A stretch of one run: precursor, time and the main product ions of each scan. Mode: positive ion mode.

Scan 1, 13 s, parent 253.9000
208.955/100
84.960/67
230.882/30
80.948/28
231.971/22
248.891/14
102.971/14
234.960/12
218.984/9
216.951/9
230.923/8
88.953/8
120.981/8
82.945/7

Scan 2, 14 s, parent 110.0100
105.003/100
100.024/62
86.993/54
68.982/26
79.018/24
82.014/15
88.023/14
56.965/13
106.004/7
101.025/4
70.013/4
87.993/4

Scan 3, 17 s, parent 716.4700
80.948/100
82.945/34
308.762/11
366.723/7
306.765/7
310.759/5
96.922/4

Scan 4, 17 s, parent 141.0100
117.991/100
136.001/80
82.945/38
80.948/37
58.954/36
100.024/21
128.019/16
105.003/10
118.991/9
99.980/9
137.002/8
118.035/7
86.993/3

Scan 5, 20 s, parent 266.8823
84.960/100
242.907/80
224.897/43
256.896/33
230.882/27
217.006/23
102.970/21
220.981/20
228.900/19
248.892/18
264.876/17
198.995/16
238.864/16
74.931/15

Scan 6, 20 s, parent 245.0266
217.006/100
198.995/79
240.910/26
84.960/20
56.965/16
222.900/13
222.011/12
240.021/9
212.915/7
194.905/6
180.984/5
235.016/4
148.899/4
102.970/3

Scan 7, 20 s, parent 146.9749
141.970/100
132.964/60
88.953/27
128.019/19
123.959/18
74.931/9
106.963/7
84.960/7
100.024/6
142.967/5
129.020/5
56.965/5
105.003/5
86.956/5

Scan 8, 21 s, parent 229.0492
224.044/100
206.033/98
84.960/87
100.024/42
224.932/34
201.028/23
102.970/18
207.000/14
118.035/13
183.017/13
207.034/10
56.965/9
82.014/8
57.070/8

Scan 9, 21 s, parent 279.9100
274.906/100
84.960/67
256.896/34
234.962/32
80.948/25
216.952/19
251.893/14
149.023/14
238.943/13
232.877/12
269.903/12
228.901/11
256.022/11
246.912/11

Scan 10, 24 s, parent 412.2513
184.100/100
229.158/22
91.123/12
314.949/5
366.936/4

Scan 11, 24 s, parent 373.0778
231.021/100
213.011/68
351.046/46
333.035/19
255.021/9
249.032/5
237.011/5
195.000/5
350.063/4
269.075/4
287.084/3
56.966/3

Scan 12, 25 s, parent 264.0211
231.021/100
213.011/55
56.965/19
236.027/12
254.037/11
240.911/9
84.960/7
234.963/6
113.964/6
222.900/4
235.015/4
176.939/4
249.033/4
217.005/3

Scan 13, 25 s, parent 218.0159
172.943/100
190.953/90
56.965/65
213.011/55
154.932/20
195.959/17
213.969/12
118.086/10
149.049/8
74.976/7
136.922/6
147.033/6
208.964/4

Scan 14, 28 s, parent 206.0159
183.000/100
201.010/25
164.989/21
104.932/9
103.924/5

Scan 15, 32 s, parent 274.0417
269.037/100
251.026/69
56.965/27
245.037/19
187.064/10
74.976/9
227.026/9
169.054/6
232.928/5
233.015/4
252.029/4
270.038/4
268.052/4

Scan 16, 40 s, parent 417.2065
175.040/100
395.047/29
220.098/21
209.022/14
413.058/9

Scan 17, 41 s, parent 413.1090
245.037/100
391.077/53
257.037/47
227.026/43
239.026/22
373.066/17
83.086/10
327.116/8
263.047/6
309.104/5
390.093/5
409.088/4
56.965/4

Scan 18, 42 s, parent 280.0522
257.037/100
239.026/46
280.052/33
262.042/26
56.965/10
275.047/7
122.019/5
149.023/5
258.040/5
235.081/3
221.016/3

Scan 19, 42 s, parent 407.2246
257.037/100
239.026/48
197.022/25
209.022/23
210.117/20
83.086/12
116.966/7
152.035/6
272.272/6
391.693/5
126.058/5
111.110/5
64.089/5

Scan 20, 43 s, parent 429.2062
187.040/100
175.040/76
407.048/52
232.098/24
425.060/17
220.098/14
283.051/4
188.043/4
270.113/3
243.020/3
384.178/3
132.943/3
189.829/3
125.961/3

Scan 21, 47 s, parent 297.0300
257.036/100
239.026/42
256.053/27
253.092/17
84.960/14
280.051/14
262.040/14
238.043/13
171.121/8
56.965/8
74.097/8
275.049/4
274.020/4
103.058/3

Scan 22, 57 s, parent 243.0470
197.016/100
215.026/32
179.005/17
104.932/12
220.032/8
238.864/6
103.924/6
122.943/5

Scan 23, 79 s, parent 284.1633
240.138/100
284.164/94
226.122/28
89.060/25
74.931/18
256.833/17
133.086/17
239.148/16
202.108/16
133.068/8
241.142/8
212.144/7
73.029/5
133.967/4

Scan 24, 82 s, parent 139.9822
116.966/100
139.982/50
56.965/21
80.945/15
111.968/11
95.085/6
98.956/5
117.966/5
115.970/4
84.960/4
129.979/4

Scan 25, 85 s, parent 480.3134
224.132/100
212.131/44
269.190/6
347.991/4
138.183/4
348.034/4
62.942/3

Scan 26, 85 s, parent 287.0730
259.052/100
56.965/85
241.042/40
155.050/36
74.976/24
282.068/19
283.052/19
177.080/16
265.041/13
264.057/11
270.148/9
84.960/7
240.910/7
277.064/7

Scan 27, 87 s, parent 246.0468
56.965/100
240.910/70
84.960/56
241.042/41
222.900/26
212.916/23
194.904/14
74.975/12
240.859/11
222.849/9
133.068/9
196.947/7
165.863/7
177.079/7

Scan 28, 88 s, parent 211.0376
211.038/100
168.077/11
84.960/11
196.113/7
169.046/6
151.039/5
60.082/4

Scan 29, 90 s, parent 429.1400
259.052/100
241.042/39
407.109/21
283.053/8
271.052/7
389.099/3
85.101/3
56.965/3

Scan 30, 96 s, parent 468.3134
212.132/100
201.055/33
257.188/7
268.030/7
392.479/4
249.171/4
318.870/4
139.970/4
269.016/4
246.115/3
97.101/3
213.134/3

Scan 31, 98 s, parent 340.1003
271.052/100
294.068/41
253.041/36
276.058/26
56.965/12
74.097/9
289.063/7
189.080/4
272.055/4

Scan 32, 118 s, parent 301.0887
273.068/100
56.965/49
255.057/35
296.083/10
191.096/9
123.117/8
278.073/7
74.976/7
291.078/6
284.164/6
274.071/5
102.091/5
193.139/4
189.080/4

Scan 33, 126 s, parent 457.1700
273.068/100
255.058/34
435.139/20
102.091/8
133.086/6
417.133/6
57.070/5
89.060/5
87.045/5
209.056/4
291.078/4
123.117/4
260.043/4
256.941/4

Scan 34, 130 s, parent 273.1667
273.167/100
228.138/10
230.154/3
254.154/2
257.177/2
239.167/2
255.158/1
244.169/1
240.171/1
256.169/1
84.960/1
243.161/1
231.157/1
245.175/1

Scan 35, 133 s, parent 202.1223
161.100/100
202.123/58
69.070/14
77.006/7
162.103/4

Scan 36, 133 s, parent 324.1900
161.100/100
163.095/90
162.103/34
164.098/16
69.070/12
77.006/3

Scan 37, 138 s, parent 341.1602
181.068/100
161.100/98
69.070/7
182.072/5
162.103/4
324.196/4
341.155/4
77.006/3

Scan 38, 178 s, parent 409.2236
209.100/100
201.131/58
221.100/18
189.131/7
163.058/6
210.103/5
215.053/5
213.131/4
202.134/3

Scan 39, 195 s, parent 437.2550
223.116/100
215.147/50
235.115/50
203.147/20
163.058/6
224.119/6
177.074/5
149.042/5
237.131/5
83.086/4
161.042/4
236.119/3
216.151/3

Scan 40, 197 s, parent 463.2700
227.147/100
249.130/67
237.130/47
215.147/40
261.130/12
203.147/10
235.115/8
228.151/8
95.086/6
239.147/6
250.133/5
238.133/4
81.070/3
216.150/3

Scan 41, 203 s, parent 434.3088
227.147/100
208.170/30
215.147/17
232.170/14
220.170/12
203.147/11
231.157/9
228.150/9
229.162/7
95.086/5
229.142/4

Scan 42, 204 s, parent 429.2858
227.147/100
215.147/21
203.147/16
228.150/7
95.086/5

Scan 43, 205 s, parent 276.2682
276.269/100
258.128/81
259.131/16
74.095/5
184.076/5

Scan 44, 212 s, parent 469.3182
241.162/100
229.162/44
253.162/18
242.166/8
217.162/6
230.166/4
95.086/4
109.101/3

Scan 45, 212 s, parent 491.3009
263.146/100
229.162/82
241.162/48
251.145/38
275.146/10
253.162/9
217.162/8
264.150/7
230.166/7
95.086/4
109.101/4
242.166/4
224.107/4
249.131/4

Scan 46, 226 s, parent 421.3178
217.162/100
205.162/19
69.070/7
218.166/6
57.070/5
97.101/4
83.086/4
71.086/4
402.279/3

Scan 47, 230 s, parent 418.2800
418.276/100
119.086/81
120.089/52
400.266/16
121.092/15
200.143/4
186.128/4
320.200/4
268.169/3
214.159/3
135.080/3
243.178/2

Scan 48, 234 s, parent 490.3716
248.201/100
243.178/59
260.201/58
236.201/49
255.178/45
231.178/21
242.154/7
249.205/7
272.201/6
244.183/5
97.101/5
261.204/5
267.177/5
109.101/4

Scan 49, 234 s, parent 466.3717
236.201/100
231.178/31
248.201/24
237.205/7
224.201/6
243.178/4
69.070/3

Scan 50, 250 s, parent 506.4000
262.217/100
250.217/57
245.194/34
257.194/32
274.216/16
263.220/11
238.217/5
251.220/5
256.169/5
83.086/4
97.101/4
269.194/4
275.219/3
57.070/3

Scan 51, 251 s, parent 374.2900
374.286/100
332.200/2
95.086/2
101.071/2
109.101/2
356.205/2
346.217/2
301.196/2
357.262/2
59.061/2
356.332/2
135.080/2
121.065/1
81.070/1

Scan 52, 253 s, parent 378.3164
378.317/100
95.086/3
101.071/3
109.101/3
69.070/3
81.070/2
278.154/2
266.153/2
347.262/2
337.163/2
123.117/2
83.086/2
322.217/2
97.101/2

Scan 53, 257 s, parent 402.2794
402.274/100
95.086/2
69.070/2
109.101/1
81.070/1
83.086/1
306.184/1
101.071/1
292.170/1
320.201/1
97.101/1
123.117/1
268.098/1
105.070/1

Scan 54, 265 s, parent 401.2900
401.295/100
69.070/3
101.071/2
83.086/2
119.086/2
119.049/2
95.086/2
59.061/2
97.101/2
109.101/1
81.070/1
57.070/1
111.117/1
135.081/1

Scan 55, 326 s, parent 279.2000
279.198/100
250.159/59
264.175/44
236.143/33
222.128/12
149.023/9
80.948/9
251.163/9
208.112/6
196.112/6
237.149/6
265.178/4
224.144/4
210.128/4

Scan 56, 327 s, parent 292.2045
292.203/100
276.174/76
277.178/31
262.159/28
236.143/20
263.163/14
248.143/12
222.128/9
234.127/8
208.112/7
250.159/7
194.096/5
249.146/5
264.173/3

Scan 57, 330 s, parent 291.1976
291.198/100
276.174/65
262.159/34
248.144/14
234.127/5
277.177/5
263.162/4
222.128/4
236.144/4
208.112/4
247.134/3
235.135/3
223.135/2
249.151/2

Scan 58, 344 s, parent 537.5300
282.279/100
281.295/37
299.305/27
283.283/8
537.536/6
59.050/3

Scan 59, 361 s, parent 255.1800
255.178/100
109.101/9
95.086/9
215.147/8
87.044/7
121.101/6
89.060/6
123.117/6
214.122/5
239.149/5
83.085/4
135.117/4
195.137/4
81.070/3

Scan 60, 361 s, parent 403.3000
403.304/100
148.076/10
109.102/7
84.982/5

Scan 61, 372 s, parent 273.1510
273.152/100
258.127/16
232.070/15
106.144/3
69.070/3
206.041/3
245.942/3
110.014/3
61.900/2

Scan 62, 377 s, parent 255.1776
255.178/100
95.085/8
109.101/7
67.055/6
89.060/6
215.146/6
102.896/5

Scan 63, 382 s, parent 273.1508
273.151/100
258.127/19
95.086/3
244.112/3
65.889/3
114.109/3
131.983/3
154.071/2
150.887/2
133.873/2

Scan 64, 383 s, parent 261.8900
194.011/100
176.000/50
170.995/45
238.002/43
130.882/21
71.041/21
61.001/18

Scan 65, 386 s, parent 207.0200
115.964/100
165.114/65
133.975/38
166.098/15
124.087/14
184.001/14
83.060/11
148.087/11
165.991/9
156.991/6
73.065/5
116.972/5
149.071/3

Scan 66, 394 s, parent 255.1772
255.179/100
89.059/11
109.101/9
87.044/9
95.085/8
146.842/7
149.132/6
95.105/6
71.060/6

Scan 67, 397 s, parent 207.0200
115.964/100
165.114/87
133.975/35
124.087/16
148.087/15
166.098/14
184.001/13
83.061/13
165.991/10
149.071/8
116.971/5
156.991/5
73.065/5

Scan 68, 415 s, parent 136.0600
136.062/100
109.076/5

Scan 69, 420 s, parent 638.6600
310.310/100
309.327/36
327.338/21
593.601/15
608.203/4
456.742/3
325.193/3
52.993/3

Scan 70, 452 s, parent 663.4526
495.267/100
439.203/70
383.141/43
551.328/42
327.077/29
57.070/24
607.390/18
496.271/9
570.350/5
258.291/5
242.780/5
50.923/4

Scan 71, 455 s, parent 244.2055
244.206/100
107.967/41
90.977/16
162.907/4
86.011/3

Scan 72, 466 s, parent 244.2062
244.206/100
107.967/50
90.977/17
203.147/5
158.963/3
62.060/3
162.907/3
203.093/3
131.159/2
71.024/2

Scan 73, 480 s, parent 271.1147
271.115/100
162.998/10
230.141/8
135.003/4
90.976/2
225.110/2
116.998/2
165.153/2
68.965/2

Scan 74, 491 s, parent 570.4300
80.948/100
216.922/35
82.945/31
90.977/10
385.895/8
392.235/7
431.133/7
91.978/7
371.230/6
62.912/6
120.013/5

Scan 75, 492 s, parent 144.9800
121.966/100
62.929/18
59.061/14
103.956/11
144.982/3

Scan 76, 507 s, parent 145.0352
84.960/100
122.019/43
121.966/38
102.970/24
120.981/10
62.929/6
100.112/4
103.956/4
56.965/4
97.008/3

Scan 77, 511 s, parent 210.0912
210.092/100
84.960/14
87.044/11
168.077/5
205.927/4
150.066/3
186.907/3
187.918/3
84.955/2
113.964/2
102.970/2
151.936/2
133.968/2

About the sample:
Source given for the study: environmental samples
Mass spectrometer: Q Exactive
Study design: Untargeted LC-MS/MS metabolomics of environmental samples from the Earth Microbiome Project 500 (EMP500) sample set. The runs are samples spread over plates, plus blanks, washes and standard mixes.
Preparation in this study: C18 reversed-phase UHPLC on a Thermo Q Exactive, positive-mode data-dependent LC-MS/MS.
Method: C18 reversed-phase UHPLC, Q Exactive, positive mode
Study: EMP 500 Metabolomics
